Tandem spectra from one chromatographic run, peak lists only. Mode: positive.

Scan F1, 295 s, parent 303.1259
Tall (above 30% of base peak):
207.0664,159.0448
Medium (10-30%):
177.0550,208.0684
Short (below 10%):
160.0469,195.0650,103.0543,135.0822,179.0698,178.0586,131.0494,149.0603

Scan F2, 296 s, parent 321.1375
Tall (above 30% of base peak):
207.0682,159.0461
Medium (10-30%):
177.0564,208.0706
Short (below 10%):
160.0485,195.0667,103.0554,285.1155,179.0714,275.1301

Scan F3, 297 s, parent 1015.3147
Tall (above 30% of base peak):
343.1192,519.1530
Medium (10-30%):
520.1557,344.1220
Short (below 10%):
303.1252,321.1350,521.1575,207.0666,345.1234,340.1100,377.0930,304.1281

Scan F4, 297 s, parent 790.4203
Tall (above 30% of base peak):
383.2321,790.4218,229.1568
Medium (10-30%):
286.1779,384.2362,261.1259,530.3005,233.1296,155.0835,408.1943,245.1306
Short (below 10%):
627.3514,120.0812,230.1586,562.2706,337.2234,207.0667,531.3076,136.0770,287.1827,217.1354,390.1857

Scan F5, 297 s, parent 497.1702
Tall (above 30% of base peak):
207.0668
Medium (10-30%):
303.1255,275.1301,208.0692
Short (below 10%):
321.1370,195.0663,177.0548,285.1150,159.0433,304.1296,276.1341,322.1373,209.0773,231.0971

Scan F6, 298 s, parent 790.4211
Tall (above 30% of base peak):
383.2322,790.4198,229.1564,286.1790
Medium (10-30%):
261.1255,384.2353,530.2999,233.1297,155.0837,408.1950
Short (below 10%):
449.2016,136.0767,230.1593,562.2704,245.1306,120.0827,627.3579,505.2478,531.3057,287.1823,390.1844,217.1363

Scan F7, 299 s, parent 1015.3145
Tall (above 30% of base peak):
343.1188,519.1522
Medium (10-30%):
520.1559,344.1212
Short (below 10%):
303.1249,321.1359,207.0675,521.1563,377.0958,304.1304,345.1217,679.2079,340.1100,449.1990,322.1376,428.1268

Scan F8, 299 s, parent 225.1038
Tall (above 30% of base peak):
166.0982,136.0518,154.0620,172.0526,213.0793
Medium (10-30%):
186.0683,211.0625,212.0744,199.0745,142.0644,176.0824,158.0718,217.1092,214.0862,200.0843,211.0878,169.0757,128.0650,145.0404

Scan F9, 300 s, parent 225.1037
Tall (above 30% of base peak):
166.0976,136.0507,213.0775,172.0514,154.0613
Medium (10-30%):
186.0669,211.0615,128.0471,212.0716,200.0834,158.0717,176.0829,214.0868,142.0628,144.0414

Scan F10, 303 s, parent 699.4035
Tall (above 30% of base peak):
133.0862,251.1515,303.1219,207.0641,243.1689,177.1128,134.0873,204.0844,155.0724,300.1406,697.3652,375.1990,223.1531,213.1248,217.1340,473.2416,172.1103,144.0772,175.1022,229.1544,181.0884,111.0428

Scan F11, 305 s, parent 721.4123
Tall (above 30% of base peak):
133.0854,449.1988,207.0639,615.3375,718.3753,177.1094
Medium (10-30%):
221.1381,120.0791,200.0999,321.1350,719.8846,393.2081,303.1229,300.1376,377.0927,245.1336,514.2992,159.0889,305.1562,229.1513,144.0734,718.8950

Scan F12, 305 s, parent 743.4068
Tall (above 30% of base peak):
743.4038
Medium (10-30%):
740.3925,741.4053,177.1114,133.0866,207.0621,740.8959
Short (below 10%):
200.1386,437.2346,449.1927,349.1810,201.1218,261.1262,305.1573,229.1125,137.0584,244.0866,275.1301,225.0960,243.1201,463.2591,148.1111

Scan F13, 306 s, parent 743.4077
Tall (above 30% of base peak):
743.4057
Medium (10-30%):
133.0856,740.3947,177.1118,740.9003,741.4059
Short (below 10%):
349.1839,525.2862,166.0825,167.0899,287.1397,653.3303,129.1044,438.2402,569.3088,526.2834,332.1723,303.1201,131.0676,136.0748,239.1445,377.0808

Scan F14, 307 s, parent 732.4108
Tall (above 30% of base peak):
204.0862,138.0548,168.0643,186.0742,144.0644
Medium (10-30%):
126.0542,205.0904
Short (below 10%):
245.1296,177.1099,133.0848,187.0797,437.2280,481.2598,163.0359,321.2533,147.1132,213.1575,339.2697,96.0436,229.1522,391.2083,261.1372

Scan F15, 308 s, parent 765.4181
Tall (above 30% of base peak):
765.4173
Medium (10-30%):
762.4073
Short (below 10%):
437.2295,525.2811,763.3497,133.0866,298.1159,349.1789,155.0737,762.9175,287.1516,120.0797,215.1366,763.3304,229.1548,221.1384,261.1614,369.2183,166.0867,258.1017,305.1583,358.0057

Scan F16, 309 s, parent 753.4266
Tall (above 30% of base peak):
169.1328,229.1541,230.1135,197.1276,258.1068,338.1335,212.1026,240.0976
Medium (10-30%):
624.8774,241.0816,436.2190,437.2029,744.9220,744.4176,625.3746,120.0788,230.1563,355.1578,213.0890,195.0751,244.0793,567.3180

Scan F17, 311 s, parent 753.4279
Tall (above 30% of base peak):
229.1537,169.1333,230.1122,258.1077,197.1278,212.1031,624.8738,240.0968
Medium (10-30%):
437.1991,625.3769,744.4214,338.1333,195.0749,213.0870,241.0800,744.9202,355.1607,393.2271,230.1551,310.2071,409.2070,454.2303

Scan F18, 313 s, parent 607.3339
Tall (above 30% of base peak):
230.1126,337.2224
Medium (10-30%):
365.2191,213.0853,217.1332,185.1614,136.0740,183.1484,155.0810,231.1142,245.1265,252.1323,213.1588
Short (below 10%):
240.1697,233.1249,399.2011,211.1463,366.2190,338.2237,133.0611,299.1384,380.1965

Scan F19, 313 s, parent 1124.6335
Tall (above 30% of base peak):
827.4274,1124.6340,583.3237,828.4310,880.5248,926.4969,881.5363
Medium (10-30%):
752.4688,927.5024,584.3268,781.4659,342.1803,455.2658,829.4286,682.3822,683.3954,204.0853,245.1121,486.2701,298.2104,782.4619,472.2884

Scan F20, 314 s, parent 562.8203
Tall (above 30% of base peak):
245.1140,199.1438,171.1481,455.2649,342.1818,120.0810
Medium (10-30%):
217.1317,199.1067,427.2679,358.2137,472.2906,227.1024,195.1133,555.3267,456.2647,209.0925,343.1806
Short (below 10%):
126.0559,355.1613,169.1346,233.1660,314.1852

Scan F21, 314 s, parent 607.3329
Tall (above 30% of base peak):
230.1129,337.2184,213.0836,213.1583
Medium (10-30%):
136.0745,365.2187,185.1652,183.1474,163.0362,155.0813,379.1610,261.1249,217.1330,129.1014,245.1241,229.1533
Short (below 10%):
252.1319,366.2219,184.1530,594.3212,240.1666,244.1705

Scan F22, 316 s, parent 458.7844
Tall (above 30% of base peak):
229.1543,365.1917,110.0708,347.1824
Medium (10-30%):
251.1492,223.1555,233.1391,230.1584,261.1320,366.1971,279.1435,330.1559,200.1387,392.2278,450.2781
Short (below 10%):
348.1703,183.1480,376.1985,252.1534,262.1661,211.1459,234.1407

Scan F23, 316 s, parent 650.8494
Tall (above 30% of base peak):
230.1130,337.2226,201.1224
Medium (10-30%):
173.1280,365.2160,300.1917,155.0812,183.1485,252.1320,217.1326,213.0863,231.1167,594.3250
Short (below 10%):
245.1275,136.0762,609.3373,595.3237,399.2011,133.0601,261.1233,235.1431,338.2271

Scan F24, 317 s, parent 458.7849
Tall (above 30% of base peak):
229.1542,365.1926,110.0714,347.1821
Medium (10-30%):
223.1546,233.1393,251.1492,366.1954,200.1389,230.1568,279.1443,261.1340,330.1537
Short (below 10%):
374.2184,348.1737,183.1480,450.2816,138.0652,392.2279,346.2210,211.1432,286.1639

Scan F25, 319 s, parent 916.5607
Tall (above 30% of base peak):
478.2774,365.1911,916.5581,229.1537,479.2754,366.1952
Medium (10-30%):
688.4154,450.2782,251.1488,439.2911,110.0703,347.1805,552.3749,689.4328,223.1518,575.3264,392.2273
Short (below 10%):
299.1320,204.0848,490.2936,337.1945,480.2859

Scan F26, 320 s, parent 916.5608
Tall (above 30% of base peak):
478.2764,365.1932,916.5595,229.1525
Medium (10-30%):
366.1951,479.2805,347.1830,688.4148,251.1492,110.0704,439.2907,689.4230,480.2810
Short (below 10%):
575.3289,392.2275,450.2828,552.3706,461.2523,230.1554,279.1438,211.1479,223.1565

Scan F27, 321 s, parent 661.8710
Tall (above 30% of base peak):
245.1128
Medium (10-30%):
298.1767,496.3130,397.2431,342.1814,583.3233,246.1158,455.2644
Short (below 10%):
355.1592,197.1281,296.1973,199.1082,369.2466,148.0595,593.3652,181.0962,584.3264,209.0918,468.3171,478.3009,297.1870,398.2452

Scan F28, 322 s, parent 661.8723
Tall (above 30% of base peak):
245.1136
Medium (10-30%):
496.3130,298.1751,397.2445,583.3240,246.1161,342.1812
Short (below 10%):
455.2644,197.1274,199.1075,296.1966,355.1609,120.0804,427.2704,584.3262,209.0912,369.2495,297.1878,472.2903,555.3295,398.2467,148.0598

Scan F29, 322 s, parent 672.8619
Tall (above 30% of base peak):
245.1122,298.1764,397.2440,171.1121,197.1278,199.1068,169.1332,296.1958,496.3104
Medium (10-30%):
398.2495,280.1636,246.1161,369.2479,468.3188,199.1434,672.8693
Short (below 10%):
299.1776,153.1007,181.0954,200.1116,395.2625,497.3143

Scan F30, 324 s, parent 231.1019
Tall (above 30% of base peak):
227.0921,136.0499,226.0850,154.0608,225.0779,228.0996,166.0974,213.0773
Medium (10-30%):
217.1078,211.0614,212.0690,186.0650,214.0813,201.0774,185.0813,227.1236,158.0714,200.0808,137.0544
Short (below 10%):
198.0640,183.0562,170.0487

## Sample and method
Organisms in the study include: Homo sapiens, Rattus norvegicus
Mass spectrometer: maXis
Preparation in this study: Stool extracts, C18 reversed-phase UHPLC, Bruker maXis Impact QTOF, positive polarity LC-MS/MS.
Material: stool
Method: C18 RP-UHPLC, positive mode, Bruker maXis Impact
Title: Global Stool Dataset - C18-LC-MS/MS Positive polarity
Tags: Stool
